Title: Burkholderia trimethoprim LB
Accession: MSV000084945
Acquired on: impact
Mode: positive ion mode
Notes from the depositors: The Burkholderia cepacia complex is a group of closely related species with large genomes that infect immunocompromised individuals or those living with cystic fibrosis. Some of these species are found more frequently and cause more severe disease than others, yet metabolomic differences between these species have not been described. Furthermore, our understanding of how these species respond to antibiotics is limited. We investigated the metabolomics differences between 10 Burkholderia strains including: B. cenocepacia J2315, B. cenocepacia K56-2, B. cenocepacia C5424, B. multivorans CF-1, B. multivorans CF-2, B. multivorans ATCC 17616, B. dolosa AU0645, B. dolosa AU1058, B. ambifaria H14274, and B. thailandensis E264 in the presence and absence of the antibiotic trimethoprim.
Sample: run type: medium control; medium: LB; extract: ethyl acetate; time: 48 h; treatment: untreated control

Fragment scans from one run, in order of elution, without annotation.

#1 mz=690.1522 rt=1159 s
73.0468 22
74.0492 6
147.0647 6
149.0450 8
221.0836 8
223.0808 8
225.0446 6
239.0941 5
343.0162 8
357.0653 7
361.0289 7
431.0876 8
432.0875 8
433.0854 9
688.2003 28
690.1583 100

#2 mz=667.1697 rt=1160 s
73.0470 89
147.0653 35
149.0446 36
167.0549 7
207.0320 21
221.0842 39
225.0425 28
239.0947 22
266.9986 15
281.0510 18
285.0097 16
299.0618 14
324.9860 10
341.0174 44
342.0182 10
355.0698 40
356.0697 14
359.0284 44
360.0294 13
429.0880 100
430.0889 41
431.0871 21

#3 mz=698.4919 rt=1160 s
91.0538 3
111.0435 5
119.0852 100
120.0885 8
129.0545 5
133.0642 3
135.0803 4
653.4402 12
654.4432 5
698.4984 24

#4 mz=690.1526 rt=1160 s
73.0467 14
74.0485 5
75.0440 4
147.0656 10
149.0435 7
221.0838 5
225.0409 6
343.0166 8
357.0696 7
361.0277 7
431.0876 11
432.0855 10
433.0879 8
687.2014 9
688.2009 32
690.1585 100

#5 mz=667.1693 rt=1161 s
73.0470 100
147.0650 44
149.0447 38
207.0323 24
221.0841 43
225.0427 26
239.0948 25
266.9986 18
281.0507 17
285.0093 19
299.0611 14
324.9869 8
341.0180 48
342.0183 13
343.0152 8
355.0697 42
356.0706 13
359.0284 44
360.0302 12
429.0883 97
430.0897 38
431.0859 18

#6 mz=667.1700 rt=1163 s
73.0470 100
147.0652 44
149.0446 49
167.0554 11
207.0321 25
221.0844 44
225.0424 32
239.0946 25
266.9987 22
281.0510 22
285.0090 22
299.0616 17
341.0175 53
342.0176 13
343.0130 11
355.0694 35
356.0703 15
359.0281 53
360.0297 13
429.0877 100
430.0885 40
431.0870 20

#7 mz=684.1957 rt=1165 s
73.0469 100
147.0651 57
149.0446 52
207.0320 37
221.0839 68
222.0847 14
223.0633 15
225.0425 43
239.0945 37
266.9983 32
281.0506 30
285.0089 31
299.0612 21
341.0173 84
342.0182 25
355.0691 46
356.0706 15
359.0283 68
360.0284 20
429.0884 51
430.0898 19
684.2020 92

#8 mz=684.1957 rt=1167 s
73.0468 99
147.0650 61
149.0443 55
207.0315 37
221.0838 71
222.0853 14
225.0428 41
239.0945 37
266.9985 32
281.0506 31
285.0088 29
299.0609 24
341.0169 80
342.0171 25
355.0693 45
356.0699 15
359.0280 71
360.0285 19
400.9850 14
429.0881 57
430.0885 18
684.2015 100

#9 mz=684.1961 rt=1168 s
73.0468 100
147.0650 61
149.0444 54
207.0318 35
221.0839 83
222.0850 16
225.0425 51
239.0946 41
266.9984 36
281.0509 34
285.0093 30
299.0613 28
341.0172 88
342.0183 23
355.0701 47
356.0697 15
359.0280 72
360.0291 22
400.9836 15
429.0874 54
430.0886 21
684.2010 100

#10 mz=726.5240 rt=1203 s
91.0537 5
111.0433 5
119.0851 100
120.0884 9
129.0547 6
135.0792 5
681.4711 12
726.5279 27

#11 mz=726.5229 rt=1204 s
91.0541 3
111.0442 4
119.0852 100
120.0889 10
129.0546 6
133.0642 2
135.0799 7
681.4713 8
682.4745 6
726.5302 27

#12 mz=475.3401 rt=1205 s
136.9540 12
150.9693 20
152.9486 13
166.9643 15
168.9427 6
182.9596 7
193.0163 100
194.0158 11
195.0139 7
200.9714 4
207.0326 7
209.0111 22
211.0267 17
212.0268 5
227.0215 11
249.0791 29
250.0801 7
265.0739 13
267.0894 21
283.0851 14
305.1422 5
475.3459 83

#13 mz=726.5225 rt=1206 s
91.0542 4
95.0849 2
111.0438 4
119.0853 100
120.0884 8
129.0546 6
133.0646 2
135.0804 4
681.4721 8
682.4756 4
726.5284 22

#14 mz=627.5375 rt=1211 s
129.1024 9
203.1075 11
259.1685 100
260.1721 16
305.2216 5
369.3843 9
627.5432 41

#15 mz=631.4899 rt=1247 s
282.1614 3
324.2089 4
362.1878 9
418.2506 35
419.2547 8
474.3132 100
475.3159 30
476.3205 3
530.3748 20
531.3785 8
586.4377 73
587.4423 31
588.4461 5
631.4952 3

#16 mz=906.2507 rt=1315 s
73.0467 52
147.0650 46
149.0441 50
207.0314 29
221.0836 100
222.0840 19
225.0423 42
239.0941 54
266.9979 22
281.0504 55
285.0092 16
299.0606 58
341.0181 63
342.0165 14
355.0692 98
356.0706 32
357.0680 14
359.0282 57
360.0287 14
429.0881 38
430.0895 13
906.2561 90

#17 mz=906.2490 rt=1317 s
73.0467 48
147.0649 55
149.0441 58
207.0311 31
221.0842 94
222.0847 15
225.0426 44
239.0937 63
266.9984 21
281.0507 51
285.0084 22
299.0619 53
341.0171 49
342.0183 16
355.0689 100
356.0699 25
359.0284 54
360.0281 15
415.0370 14
429.0881 37
430.0887 14
906.2574 90

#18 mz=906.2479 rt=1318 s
73.0464 32
147.0653 38
149.0445 37
207.0308 31
221.0833 83
222.0835 15
225.0426 41
239.0943 48
266.9984 14
281.0503 42
285.0101 18
299.0603 52
341.0166 46
342.0188 13
355.0691 94
356.0691 30
357.0675 12
359.0280 56
400.9841 12
429.0875 35
430.0885 13
906.2564 100

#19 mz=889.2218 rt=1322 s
73.0467 82
147.0652 60
149.0443 62
207.0322 38
221.0838 100
222.0847 17
225.0424 46
239.0945 48
266.9988 33
281.0514 64
282.0498 13
285.0088 34
299.0610 51
326.9662 10
341.0176 72
342.0196 19
355.0698 64
356.0704 18
359.0281 63
360.0287 16
400.9835 10
429.0887 16

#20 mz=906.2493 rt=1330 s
73.0468 49
147.0652 53
149.0444 43
207.0319 28
221.0840 84
222.0848 19
225.0428 38
239.0946 52
266.9992 18
281.0506 45
282.0524 13
285.0093 22
299.0613 45
341.0171 54
355.0698 100
356.0699 28
357.0699 13
359.0281 52
360.0293 16
429.0887 41
430.0900 14
906.2612 89

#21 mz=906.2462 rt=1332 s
73.0469 44
147.0648 47
149.0441 51
207.0313 31
221.0839 87
222.0849 15
225.0424 36
239.0943 50
266.9978 18
281.0506 48
285.0079 21
299.0612 47
341.0169 47
342.0176 14
355.0694 100
356.0697 26
359.0279 58
360.0275 15
415.0360 12
429.0879 34
430.0920 13
906.2571 77

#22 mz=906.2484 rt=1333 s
73.0465 38
147.0654 34
149.0441 38
207.0322 22
221.0836 65
222.0842 14
225.0429 31
239.0945 47
266.9987 16
281.0498 38
285.0093 24
299.0616 42
341.0167 44
342.0164 13
355.0695 100
356.0704 24
357.0665 14
359.0288 42
360.0274 16
415.0367 13
429.0878 33
906.2581 100

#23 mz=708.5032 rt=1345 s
383.1396 5
439.2037 29
440.2079 6
495.2664 100
496.2697 33
497.2715 6
551.3284 53
552.3319 24
553.3334 3
607.3901 15
608.3983 6
663.4532 62
664.4563 27
665.4594 7
706.4822 3
708.5105 76

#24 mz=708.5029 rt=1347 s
383.1385 3
439.2031 26
440.2077 7
495.2661 100
496.2698 29
497.2695 3
551.3286 44
552.3318 18
553.3375 3
607.3922 12
608.3950 5
663.4537 58
664.4573 26
665.4611 5
708.5117 72

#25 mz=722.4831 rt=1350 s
439.2029 22
440.2047 5
495.2656 84
496.2686 24
551.3267 35
552.3322 12
607.3893 9
608.3933 5
663.4526 100
664.4554 43
665.4589 10
685.4343 75
686.4355 23

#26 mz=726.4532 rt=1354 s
496.2673 2
685.4350 100
686.4384 47
687.4408 10

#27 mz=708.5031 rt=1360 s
383.1416 3
439.2015 22
440.2075 6
495.2654 100
496.2695 30
497.2705 5
551.3277 43
552.3307 19
553.3314 3
607.3904 12
608.3944 6
663.4527 58
664.4548 27
665.4590 5
708.5099 74

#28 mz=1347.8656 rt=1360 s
685.4351 100
686.4379 43
687.4422 9
691.4117 4
1023.6391 5
1347.8802 66

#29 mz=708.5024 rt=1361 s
383.1434 4
439.2027 29
440.2076 6
495.2655 100
496.2683 32
497.2715 5
551.3287 47
552.3322 18
607.3914 14
608.3947 6
663.4529 57
664.4577 28
665.4595 5
691.4127 3
691.9154 2
708.5107 79

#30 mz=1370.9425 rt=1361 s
607.3923 9
608.3924 4
663.4542 61
664.4575 25
665.4576 4
708.5099 100
709.5135 46
710.5174 11
1370.9562 6

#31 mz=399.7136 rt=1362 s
147.1162 14
191.1422 9
230.0585 6
262.0489 20
264.0287 6
271.1074 8
278.0817 24
352.6776 100
353.1793 28
353.6776 28
354.1772 11
360.1908 20
361.1859 5
380.7028 13
381.2043 10
389.7080 25
390.2097 11
390.7080 5

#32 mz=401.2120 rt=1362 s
147.1164 17
191.1423 12
246.0921 7
262.0490 22
264.0436 10
271.1095 8
278.0809 27
280.0755 8
352.6776 100
353.1793 44
353.6767 53
354.1765 15
354.6779 7
360.1893 18
360.6925 9
361.1882 9
380.7042 17
381.2027 8
381.7013 7
389.7087 27
390.2094 13
390.7058 14

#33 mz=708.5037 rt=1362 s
383.1394 4
439.2030 28
440.2069 9
495.2658 100
496.2684 32
497.2719 5
551.3282 48
552.3322 20
607.3922 16
608.3931 5
663.4537 65
664.4557 25
665.4559 6
691.4102 3
708.5120 79

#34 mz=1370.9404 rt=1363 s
607.3914 10
608.3910 3
663.4536 60
664.4579 29
665.4638 5
708.5107 100
709.5132 47
710.5170 10
1370.9603 5

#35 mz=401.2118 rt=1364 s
147.1163 27
191.1430 20
246.0907 9
248.0715 7
262.0494 31
264.0446 16
271.1080 13
278.0805 33
280.0760 13
344.6625 7
352.6780 100
353.1798 44
353.6767 47
354.1785 19
360.1898 15
360.6916 7
380.7031 14
381.2032 8
381.7025 7
389.7085 22
390.2107 14
390.7077 16

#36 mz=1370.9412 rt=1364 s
607.3915 10
608.3943 4
663.4536 65
664.4557 26
665.4595 4
708.5103 100
709.5131 48
710.5144 10
711.5186 2
1370.9524 4

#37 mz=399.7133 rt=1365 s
147.1160 15
191.1423 12
222.0174 5
262.0500 22
271.1080 7
278.0806 20
280.0764 5
352.6775 100
353.1794 29
353.6757 26
354.1785 7
360.1898 18
360.6920 7
361.1872 5
380.7033 14
381.2021 4
388.2114 5
389.7078 20
390.2075 11
391.2084 6

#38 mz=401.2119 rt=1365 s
147.1163 23
191.1427 18
246.0906 7
262.0489 30
263.0513 7
264.0412 14
271.1085 16
278.0801 34
280.0762 11
342.0163 7
344.6631 11
352.6775 100
353.1790 49
353.6770 46
354.1778 17
360.1893 24
360.6913 9
380.7029 17
381.2064 6
389.7076 29
390.2090 18
390.7093 11

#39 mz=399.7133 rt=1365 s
147.1158 15
191.1423 10
230.0578 6
246.0887 6
262.0491 23
271.1088 9
278.0805 24
297.1152 4
352.6771 100
353.1797 32
353.6776 25
354.1771 9
360.1898 20
380.7024 22
381.7011 5
388.2108 9
389.7092 26
390.2105 9
390.7078 7
